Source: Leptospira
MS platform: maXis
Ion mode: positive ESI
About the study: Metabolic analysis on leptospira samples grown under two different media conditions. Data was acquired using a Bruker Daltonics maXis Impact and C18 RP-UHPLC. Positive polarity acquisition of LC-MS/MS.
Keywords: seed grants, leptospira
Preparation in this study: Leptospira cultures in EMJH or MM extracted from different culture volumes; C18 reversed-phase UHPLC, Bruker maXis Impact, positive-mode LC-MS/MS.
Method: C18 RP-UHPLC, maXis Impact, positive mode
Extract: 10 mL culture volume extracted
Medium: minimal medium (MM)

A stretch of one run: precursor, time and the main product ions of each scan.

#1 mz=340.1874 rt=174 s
strong (>30%): 173.077 99.041 129.051 323.162 155.067 87.042 89.057 111.041 133.083
medium (5-30%): 217.101 83.047 69.030 113.057 131.067 279.138 199.093 143.065 174.078 261.125 324.161 175.092 137.057

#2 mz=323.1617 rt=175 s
strong (>30%): 99.042 303.136 87.042 111.041 321.145
medium (5-30%): 155.066 129.051 83.046 89.058 173.076 304.138 113.056 323.162 131.067 137.056 149.008 246.980 69.032 85.026 73.027 103.035 199.090

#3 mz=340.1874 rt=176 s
strong (>30%): 87.041 111.041 129.051 99.041 323.162 69.032 173.076 89.057 155.066
medium (5-30%): 133.083 83.047 175.092 217.099 85.025 125.057 130.054 143.066 131.067 261.128 117.052 177.106 279.137

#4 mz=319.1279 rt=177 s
strong (>30%): 319.128
medium (5-30%): 215.085 275.105 303.133
weak (<5%): 217.096 228.975 116.104 246.983 170.076 187.052 243.111 149.006

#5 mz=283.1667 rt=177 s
strong (>30%): 89.057 133.083
medium (5-30%): 102.088 182.051 123.113 99.040 84.078 195.118 177.108 88.073 164.982 95.083
weak (<5%): 206.924

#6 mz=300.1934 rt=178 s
strong (>30%): 89.057 133.082
medium (5-30%): 177.107 283.168 239.144 195.117
weak (<5%): 107.068 90.061

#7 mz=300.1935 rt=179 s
strong (>30%): 89.057 133.082
medium (5-30%): 177.108 283.168
weak (<5%): 90.061 239.143 134.085 107.068 87.042

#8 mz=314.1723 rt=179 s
strong (>30%): 103.036 89.057
medium (5-30%): 133.082 87.042 131.067 175.092 177.107 147.061 163.092 103.072
weak (<5%): 104.039

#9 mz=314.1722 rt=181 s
strong (>30%): 103.036 89.057
medium (5-30%): 87.042 133.083 131.067 177.107 175.092 103.071 147.061
weak (<5%): 104.039 165.108 251.145

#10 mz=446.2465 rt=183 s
strong (>30%): 133.082 89.057 283.167 129.051 177.109 429.219
medium (5-30%): 195.118 111.041 87.042 147.062 155.067 173.076 239.143 431.173 83.047 99.041 284.172 430.222 109.026 130.055 175.093 113.055

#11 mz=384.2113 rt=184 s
strong (>30%): 99.041 155.066 367.185 89.057 133.082 111.041 87.042 173.076 129.051 217.101
medium (5-30%): 83.046 175.090 125.056 137.056 177.109 131.068 261.127 113.056 69.032 368.189 199.091 143.067

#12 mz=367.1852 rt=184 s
strong (>30%): 99.041 87.041 111.041 89.057 155.067 83.046 133.082 129.051
medium (5-30%): 347.160 131.066 173.076 69.031 125.056 367.188 175.092 199.090 365.166 137.056 217.102 243.118 151.092 85.026

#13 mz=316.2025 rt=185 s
strong (>30%): 102.088 123.113
medium (5-30%): 316.202 115.035 128.103 84.078 81.068
weak (<5%): 124.116

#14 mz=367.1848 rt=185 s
strong (>30%): 87.041 89.057 111.041 99.041 155.066 133.082
medium (5-30%): 129.052 83.047 69.031 131.067 85.027 125.056 137.056 173.074 367.185 151.092 365.157 113.056 95.044 103.036 261.125 107.067

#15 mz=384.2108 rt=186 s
strong (>30%): 87.041 89.057 111.041 367.185 133.082 155.067 99.041 129.051 173.076 69.032
medium (5-30%): 83.047 125.056 261.125 131.066 217.101 85.026 137.055 195.118 199.090 323.161 151.094 368.186

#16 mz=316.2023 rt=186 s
strong (>30%): 102.088 123.113
medium (5-30%): 316.201 128.103 81.068 115.034 103.034

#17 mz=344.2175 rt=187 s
strong (>30%): 89.057 133.082
medium (5-30%): 177.107 327.192
weak (<5%): 90.061 283.167 134.085 87.041 239.141

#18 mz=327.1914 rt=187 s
strong (>30%): 89.057 133.082
medium (5-30%): 177.107 87.041
weak (<5%): 90.060 134.085

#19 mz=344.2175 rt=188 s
strong (>30%): 89.057 133.082
medium (5-30%): 177.108 327.192
weak (<5%): 90.061 283.167 134.086

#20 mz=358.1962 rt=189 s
strong (>30%): 103.036 133.082 89.057
medium (5-30%): 87.041 131.067 175.092 147.061 177.107 103.072
weak (<5%): 104.039 341.169 163.093

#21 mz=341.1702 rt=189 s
strong (>30%): 89.057 133.082 103.036
medium (5-30%): 87.041 177.107 327.192
weak (<5%): 131.067 107.065 103.072 195.117 104.040

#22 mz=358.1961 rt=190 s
strong (>30%): 103.036 89.057 133.082
medium (5-30%): 87.042 175.092 131.067 177.108 147.060 103.073
weak (<5%): 104.040 163.091

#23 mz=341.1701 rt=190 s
strong (>30%): 89.057 103.036 133.083
medium (5-30%): 317.015 87.042 177.108 131.067 124.035 318.018 299.011 103.066 147.067

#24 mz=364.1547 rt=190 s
strong (>30%): 305.147 364.155
medium (5-30%): 306.151
weak (<5%): 111.042 87.040

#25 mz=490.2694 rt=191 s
strong (>30%): 133.082 227.079 245.088 89.056 129.051 111.040 87.042
medium (5-30%): 177.107 239.143 327.191 173.076 195.115 228.082 99.040 473.243 155.065 147.062 283.168 134.086 455.238 317.014 127.034

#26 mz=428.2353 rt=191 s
strong (>30%): 173.076 99.041 155.066 133.082 217.101 129.051 89.057 411.209
medium (5-30%): 111.041 177.108 87.041 261.126 83.047 143.067 174.080 113.055 117.051 100.044 69.031 156.070 412.217 131.066

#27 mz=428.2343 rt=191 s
strong (>30%): 155.066 99.041 133.082 411.209 89.057 111.040 173.075 87.041 129.051 261.125 217.100
medium (5-30%): 177.107 125.056 199.090 83.047 412.214 131.066 137.055 117.051 195.117 69.031 287.140

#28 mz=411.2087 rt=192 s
strong (>30%): 89.057 87.041 111.040 99.041 133.082 155.065 125.056 129.050
medium (5-30%): 83.047 131.066 173.076 175.091 411.207 69.031 137.055 151.092 195.116 261.126 81.031 199.091 217.099 391.180

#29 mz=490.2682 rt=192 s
strong (>30%): 227.077 433.191 133.082 449.153 245.090 111.041 89.056 87.042
medium (5-30%): 475.197 434.195 129.051 405.129 177.107 99.041 173.075 195.118 155.064 175.092 151.092 131.067 327.194 141.049

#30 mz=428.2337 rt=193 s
strong (>30%): 89.057 133.082 87.041 111.040 411.207 155.066 99.041
medium (5-30%): 129.050 261.125 131.066 125.056 83.046 173.075 175.091 177.107 69.031 199.090 151.092 412.211 137.055 195.116 243.114

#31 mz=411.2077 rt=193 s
strong (>30%): 87.041 89.056 111.040 99.041 133.081 155.066 83.046
medium (5-30%): 125.055 129.051 131.066 69.031 175.091 411.206 137.055 199.090 173.075 151.092 177.107 243.115 95.046 90.060 113.056

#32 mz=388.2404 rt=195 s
strong (>30%): 89.057 133.082
medium (5-30%): 177.107 371.215 134.085
weak (<5%): 87.041 90.060 327.191 221.132

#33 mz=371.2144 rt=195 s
strong (>30%): 89.057 133.082
medium (5-30%): 177.106 87.041
weak (<5%): 134.085 90.061

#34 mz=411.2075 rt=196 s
strong (>30%): 409.170
medium (5-30%): 408.179 89.057
weak (<5%): 350.180 155.067 99.041 351.176

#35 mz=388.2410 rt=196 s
strong (>30%): 89.057 133.082
medium (5-30%): 177.107 371.215 134.085 90.060
weak (<5%): 87.041

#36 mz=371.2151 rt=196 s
strong (>30%): 89.056 133.082
medium (5-30%): 177.107 87.041
weak (<5%): 90.060 99.041

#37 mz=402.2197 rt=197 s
strong (>30%): 103.035 133.082 89.057
medium (5-30%): 87.041 131.067 177.107 147.061 175.091 349.172
weak (<5%): 385.193 103.072 104.039 163.092 191.084

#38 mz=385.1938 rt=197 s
strong (>30%): 89.057 133.082 103.035
medium (5-30%): 177.107 87.041 371.216 131.067
weak (<5%): 107.066

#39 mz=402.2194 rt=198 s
strong (>30%): 103.035 89.056 133.082
medium (5-30%): 87.041 131.066 177.107 147.060 175.091 349.171
weak (<5%): 103.072 104.039 385.197 191.085 163.091 134.086

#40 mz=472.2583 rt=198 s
strong (>30%): 133.082 155.065 89.057 173.075 99.041 217.100 455.233 129.050 111.040 261.125 177.107
medium (5-30%): 87.041 456.237 143.066 113.056 83.047 117.051 125.056 243.115 156.069 199.090 137.055

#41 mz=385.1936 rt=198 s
strong (>30%): 89.057 133.082 103.036
medium (5-30%): 177.107 87.040 371.209 107.066
weak (<5%): 86.095 265.155 239.138 175.092

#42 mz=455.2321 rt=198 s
strong (>30%): 89.056 133.081 99.041 155.065 111.040 87.041 129.050
medium (5-30%): 261.124 173.075 177.107 125.055 453.213 217.100 131.066 455.230 199.090 83.047 435.206 137.056 243.117 69.031 145.081

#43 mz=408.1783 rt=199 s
strong (>30%): 349.171 408.178
medium (5-30%): 111.041 87.042 350.176 83.046 133.081 349.113 215.083 89.056
weak (<5%): 69.030 84.078 131.064 129.099 391.174

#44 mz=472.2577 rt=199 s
strong (>30%): 133.082 89.057 455.232 155.065 111.040 87.041 99.041
medium (5-30%): 261.125 177.106 125.055 129.050 305.149 131.066 456.236 199.090 173.075 175.090 83.046 243.115 137.055 151.091 195.116

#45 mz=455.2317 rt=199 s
strong (>30%): 133.081 89.057 111.040 87.041 155.065 99.040 125.055
medium (5-30%): 129.050 83.046 131.066 175.091 177.106 173.075 455.231 137.055 151.091 199.090 243.115 261.125 69.031 305.149 195.116

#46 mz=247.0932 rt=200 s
strong (>30%): 163.022 207.047 181.032 145.013 139.048 126.040 100.988 225.081 189.036 113.032 118.997
medium (5-30%): 233.061 203.069 190.061 137.008 153.044 225.059 181.056 166.052 247.092 212.074 147.044

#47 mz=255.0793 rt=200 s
strong (>30%): 178.995 205.009 132.954 134.969 116.959 249.034 176.979
medium (5-30%): 160.983 202.994 150.963 223.017 158.970 204.003 222.011 83.045 167.029 221.004 142.950 193.009 147.033 218.019 192.000

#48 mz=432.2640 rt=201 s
strong (>30%): 133.081 89.056 177.106
medium (5-30%): 415.239 134.085 221.131
weak (<5%): 87.041 371.214 90.060 178.110 416.241

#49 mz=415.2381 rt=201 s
strong (>30%): 89.056 133.081
medium (5-30%): 177.106 134.085 87.041 216.115 90.060

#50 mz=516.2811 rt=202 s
strong (>30%): 133.082 89.056 155.065 173.074 177.106 99.040 499.255
medium (5-30%): 129.049 87.041 217.099 111.040 100.108 261.125 469.152 500.257 175.088 134.084 137.054 195.115 516.277 113.055 125.055

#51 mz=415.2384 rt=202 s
strong (>30%): 89.056 133.081
medium (5-30%): 177.106 202.101 216.116 87.041
weak (<5%): 90.060 134.085

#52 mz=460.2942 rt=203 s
strong (>30%): 133.082 89.056 177.106
medium (5-30%): 415.239 460.296 161.039 134.085 143.067 178.110 221.130 193.058 99.041 131.065 195.056 129.052
weak (<5%): 103.037 417.193 162.042

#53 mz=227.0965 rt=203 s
strong (>30%): 163.022 207.047 161.060 181.033 100.987 139.047 183.071 145.013
medium (5-30%): 189.037 126.040 118.998 205.084 148.054 137.007 227.095 113.031 177.040 135.043 160.052 151.025 118.938 161.005

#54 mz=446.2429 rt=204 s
strong (>30%): 103.035 133.081 89.056
medium (5-30%): 87.041 177.106 147.061 131.066 175.091 393.197 429.218 104.038
weak (<5%): 163.090 191.085 207.116 134.084 121.082 103.071 235.110

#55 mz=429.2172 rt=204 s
strong (>30%): 133.081 89.056 177.107
medium (5-30%): 103.035 415.237 87.041 131.066
weak (<5%): 221.131 134.086 175.091

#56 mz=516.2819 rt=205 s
strong (>30%): 133.081 155.065 89.057 499.255 261.125 111.040 177.106 99.041
medium (5-30%): 217.099 129.050 173.075 87.041 305.149 500.259 199.090 125.055 131.066 243.115 137.056 262.128 175.090 156.069

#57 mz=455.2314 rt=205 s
strong (>30%): 452.201 111.040 87.041 453.200 89.057 133.081
medium (5-30%): 83.046 394.198 175.091 151.091 455.231 195.115 69.032 131.068 395.200 155.065 173.074 199.092 287.139
weak (<5%): 112.043 243.117 99.041

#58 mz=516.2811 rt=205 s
strong (>30%): 133.081 89.056 155.065 499.255 111.040 99.040 87.041
medium (5-30%): 177.106 261.124 305.149 125.055 500.259 129.050 131.066 173.075 199.090 175.090 243.114 137.055 151.091 83.046 287.138

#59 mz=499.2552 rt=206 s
strong (>30%): 133.081 89.056 155.065 111.040 99.040 87.041
medium (5-30%): 125.055 177.106 129.050 499.256 131.066 173.075 175.090 83.046 199.090 137.055 151.091 243.114 261.123 287.139 305.148 195.116

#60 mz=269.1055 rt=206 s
strong (>30%): 207.047 139.047 163.022 225.081 247.092 126.039 269.105 181.033 251.071 145.012 233.061 189.037 166.052 148.052
medium (5-30%): 203.068 161.059 100.987 118.997 147.044 153.044 152.055 190.062

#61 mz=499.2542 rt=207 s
strong (>30%): 89.056 133.081 87.041 111.040 155.065 99.040
medium (5-30%): 125.055 497.216 177.106 129.050 83.046 173.075 175.090 195.116 131.066 151.091 137.055 499.255 287.138 243.114 69.031 199.089

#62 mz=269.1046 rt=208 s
strong (>30%): 207.047 163.021 126.040 225.080 181.032 139.046 251.071 145.012 189.036 247.090 233.062
medium (5-30%): 138.040 100.987 148.051 269.105 147.044 118.995 113.031 166.052 225.054 181.054 117.035

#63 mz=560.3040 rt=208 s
strong (>30%): 133.081 89.056 543.281 177.106 155.065
medium (5-30%): 173.075 129.049 99.040 217.100 513.180 111.040 87.041 544.286 131.065 261.122 515.176 100.108 175.091 560.302 305.150 113.056 499.254
